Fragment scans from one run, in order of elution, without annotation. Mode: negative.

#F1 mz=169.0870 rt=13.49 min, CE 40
70.8983 4, 125.0971 100, 169.0856 12

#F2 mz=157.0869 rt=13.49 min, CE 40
78.9590 100, 138.9353 1

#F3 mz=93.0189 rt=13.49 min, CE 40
65.0396 100, 73.0114 42, 74.9907 91
76.9875 71

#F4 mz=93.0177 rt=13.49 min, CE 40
65.0396 100, 73.0116 27, 74.9908 86
76.9878 46

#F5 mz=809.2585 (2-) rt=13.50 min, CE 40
114.0196 32, 124.0400 24, 127.0512 29
153.0663 19, 162.0568 31, 168.0304 77
169.0983 55, 170.0935 31, 174.9580 17
184.0730 69, 216.0668 34, 248.1042 32
259.0735 17, 266.1147 30, 277.0848 27
281.1260 94, 640.7132 17, 649.7236 16
650.2260 17, 658.7236 19, 659.2274 18
742.2599 21, 742.7627 28, 751.2735 46
751.7739 76, 760.2792 49, 760.7748 100
761.2705 18, 769.2777 34, 769.7798 80
782.7446 16, 791.2454 32, 791.7541 21
800.2515 37, 800.7542 74, 809.2630 43

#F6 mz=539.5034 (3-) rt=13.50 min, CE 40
143.7330 85, 233.0821 100, 312.9347 87
313.9878 88, 789.3425 86

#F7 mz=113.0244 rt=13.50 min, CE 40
57.1731 15, 58.0352 15, 64.8720 13
68.9957 100, 82.2366 19

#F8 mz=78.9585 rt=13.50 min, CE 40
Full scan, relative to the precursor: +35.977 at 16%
78.9189 2, 78.9591 100

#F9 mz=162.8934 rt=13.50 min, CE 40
74.0495 3, 78.9588 4, 89.0430 4
100.0567 6, 101.0240 3, 105.8971 3
116.9206 9, 133.0658 6, 145.0493 3
145.8907 8, 147.0299 3, 162.8934 100

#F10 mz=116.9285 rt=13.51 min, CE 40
51.1255 7, 58.0629 7, 64.3733 7
65.1167 7, 88.6077 7, 100.9258 100

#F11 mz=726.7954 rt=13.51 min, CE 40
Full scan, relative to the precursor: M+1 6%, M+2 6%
78.9591 9, 80.0138 4, 156.9464 8
174.9570 4, 266.7819 4, 278.8688 18
304.2578 8, 305.8598 3, 338.8612 6
356.8568 41, 371.4506 4, 374.8680 100
424.4056 5, 550.8310 21

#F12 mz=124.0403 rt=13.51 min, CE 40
53.8031 34, 68.8670 33, 78.9593 34
110.4571 40, 124.0405 100

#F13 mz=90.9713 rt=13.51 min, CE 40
59.9671 7, 74.9907 100, 90.9715 1

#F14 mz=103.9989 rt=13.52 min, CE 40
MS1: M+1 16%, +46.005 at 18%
58.6103 80, 60.0090 100, 65.5654 77
96.3554 83

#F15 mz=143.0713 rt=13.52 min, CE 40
54.3530 100, 79.6180 78, 90.9500 83

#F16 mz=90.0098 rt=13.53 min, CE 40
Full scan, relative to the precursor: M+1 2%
89.9256 1, 90.0097 100

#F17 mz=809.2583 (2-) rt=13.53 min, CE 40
114.0189 11, 124.0402 18, 127.0512 16
128.0349 10, 153.0669 8, 162.0553 18
168.0307 45, 169.0982 28, 170.0940 17
184.0728 63, 202.0844 10, 216.0657 17
248.1050 20, 266.1146 25, 277.0830 13
281.1268 61, 282.1081 12, 299.1359 9
325.1547 9, 374.1049 9, 465.1671 15
649.7223 24, 658.7256 18, 724.7528 12
729.2455 9, 742.2619 12, 751.2676 64
751.7623 12, 755.7327 9, 760.2742 100
760.7833 9, 769.2752 80, 769.7775 15
791.2410 25, 800.2516 67, 809.2582 61

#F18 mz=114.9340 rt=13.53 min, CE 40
97.9313 26, 114.9342 100

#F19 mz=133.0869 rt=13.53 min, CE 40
69.3592 100, 84.7857 78, 108.0686 81
116.8221 89, 126.1571 92

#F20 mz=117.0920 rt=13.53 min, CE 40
99.9258 100, 102.8587 2

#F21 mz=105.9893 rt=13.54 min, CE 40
53.5578 10, 59.9963 100, 80.2638 12
98.4115 10, 105.9895 10

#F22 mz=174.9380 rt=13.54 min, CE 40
78.9590 44, 156.9461 100

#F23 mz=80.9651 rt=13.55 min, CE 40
78.9591 53, 80.9652 100

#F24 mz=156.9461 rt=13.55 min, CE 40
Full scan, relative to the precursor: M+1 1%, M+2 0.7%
78.9590 100, 138.9357 1, 156.9461 80

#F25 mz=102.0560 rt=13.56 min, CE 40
54.7671 54, 64.5768 48, 73.0293 61
102.0560 100

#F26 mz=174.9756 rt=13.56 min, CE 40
78.9590 44, 156.9460 100

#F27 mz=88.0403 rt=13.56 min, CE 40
60.9459 26, 63.0229 25, 78.9588 51
80.9633 53, 88.0405 100

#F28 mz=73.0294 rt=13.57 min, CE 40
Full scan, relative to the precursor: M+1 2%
56.7527 1, 62.3636 1, 73.0294 100

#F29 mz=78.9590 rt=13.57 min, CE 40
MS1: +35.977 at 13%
78.9189 2, 78.9590 100

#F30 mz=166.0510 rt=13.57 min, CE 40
68.9958 5, 79.9573 51, 80.9650 3
84.0190 1, 99.1220 1, 121.0290 1
131.0181 1, 136.0171 1, 136.0531 5
138.0190 1, 149.0478 1, 150.0093 5
151.0281 1, 166.0539 100

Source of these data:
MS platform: Thermo Q Exactive HF-X Orbitrap
Run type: pooled QC
Method: negative ion data-dependent MS/MS
Sample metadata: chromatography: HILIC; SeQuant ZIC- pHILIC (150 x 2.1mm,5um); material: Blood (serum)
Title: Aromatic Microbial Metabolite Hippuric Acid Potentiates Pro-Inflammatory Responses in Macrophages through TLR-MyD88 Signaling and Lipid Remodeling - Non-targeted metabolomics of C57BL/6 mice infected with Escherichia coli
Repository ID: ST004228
